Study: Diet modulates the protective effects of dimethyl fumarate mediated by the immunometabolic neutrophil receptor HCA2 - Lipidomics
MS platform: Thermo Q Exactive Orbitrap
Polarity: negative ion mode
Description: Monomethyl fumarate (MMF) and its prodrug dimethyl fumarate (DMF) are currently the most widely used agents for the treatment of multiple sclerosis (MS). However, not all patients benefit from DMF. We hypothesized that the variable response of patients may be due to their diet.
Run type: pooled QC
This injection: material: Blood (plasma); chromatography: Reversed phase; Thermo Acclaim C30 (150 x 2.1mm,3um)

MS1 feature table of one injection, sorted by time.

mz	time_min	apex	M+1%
1672.0755	7.49	2.9e4	-
1472.8256	7.52	2.9e5	89
910.5045	7.52	2.9e5	52
978.4915	7.52	2.7e5	45
1046.4790	7.52	2.0e5	62
1114.4654	7.52	1.8e5	52
1182.4541	7.52	1.2e5	60
901.5446	7.52	1.1e5	49
1250.4415	7.52	9.1e4	64
820.5143	7.52	7.4e4	41
950.5112	7.52	7.0e4	23
1318.4261	7.52	6.9e4	64
1386.4166	7.52	5.1e4	51
1086.4750	7.52	5.0e4	59
968.4625	7.52	4.5e4	60
1060.4960	7.52	4.2e4	70
1196.4696	7.52	3.9e4	52
1290.4315	7.52	3.7e4	-
1691.0558	7.52	3.3e4	-
1222.4482	7.52	2.9e4	-
1540.8121	7.55	5.8e4	99
1454.4049	7.55	4.2e4	74
1104.4386	7.55	4.2e4	51
1036.4510	7.55	4.1e4	-
1128.4830	7.55	3.6e4	-
900.4751	7.55	3.3e4	75
842.5540	7.55	3.2e4	-
696.5422	7.55	3.0e4	-
1240.4118	7.55	2.9e4	-
1172.4237	7.55	2.9e4	-
710.4771	7.58	4.5e4	-
1372.7949	7.58	4.0e4	-
791.5168	7.60	3.2e4	-
632.4930	7.62	1.1e5	49
916.5329	7.62	7.2e4	-
1052.5072	7.62	4.7e4	-
1140.4812	7.65	2.7e5	63
765.5766	7.65	2.2e5	47
1271.7468	7.65	1.7e5	67
1209.4690	7.65	1.6e5	39
1276.4552	7.65	1.6e5	67
1339.7337	7.65	9.7e4	77
907.5349	7.65	8.9e4	-
1344.4442	7.65	8.7e4	84
994.4773	7.65	7.8e4	74
1412.4329	7.65	7.4e4	84
700.5366	7.65	6.3e4	-
705.5548	7.65	6.1e4	50
781.4870	7.65	5.5e4	63
924.5763	7.65	5.3e4	-
927.4928	7.65	5.2e4	72
1481.4227	7.65	5.1e4	-
1063.4681	7.65	5.0e4	-
1157.4702	7.65	4.9e4	-
984.5187	7.65	4.9e4	64
1154.4983	7.65	4.8e4	-
316.9474	7.65	4.5e4	-
833.5645	7.65	4.3e4	-
1358.4590	7.65	3.8e4	-
924.6263	7.65	3.7e4	-
795.5184	7.65	3.7e4	-
859.5029	7.65	3.2e4	-
1548.4021	7.65	3.1e4	-
1293.4414	7.65	2.8e4	102
792.5150	7.65	2.8e4	-
836.5447	7.69	2.2e5	51
847.5971	7.69	1.0e5	44
844.5706	7.69	5.8e4	-
1018.5224	7.69	5.4e4	-
1404.4133	7.69	4.9e4	-
1522.3952	7.69	4.1e4	-
1291.4693	7.69	3.7e4	-
1760.0547	7.69	3.6e4	147
951.5340	7.69	3.4e4	-
1784.0510	7.69	2.9e4	-
736.4909	7.71	2.2e5	52
786.5076	7.71	1.6e5	49
1064.4782	7.71	1.1e5	49
1132.4660	7.71	9.8e4	49
996.4855	7.71	8.9e4	-
1200.4512	7.71	8.8e4	66
559.4730	7.71	8.7e4	-
1268.4364	7.71	8.3e4	45
1336.4222	7.71	5.0e4	-
1692.0680	7.71	4.7e4	132
1082.4499	7.71	4.6e4	-
1014.4628	7.71	4.5e4	-
1150.4384	7.71	3.5e4	-
1226.4610	7.71	3.5e4	-
1079.4537	7.71	3.2e4	-
807.5024	7.75	3.2e5	58
1326.4708	7.75	2.6e5	38
1208.4690	7.75	1.7e5	-
976.5066	7.75	1.5e5	63
1674.0937	7.75	1.4e5	95
796.5139	7.75	1.3e5	40
1724.1096	7.75	1.3e5	108
1742.0796	7.75	1.3e5	86
1112.4799	7.75	1.1e5	58
840.5308	7.75	1.1e5	58
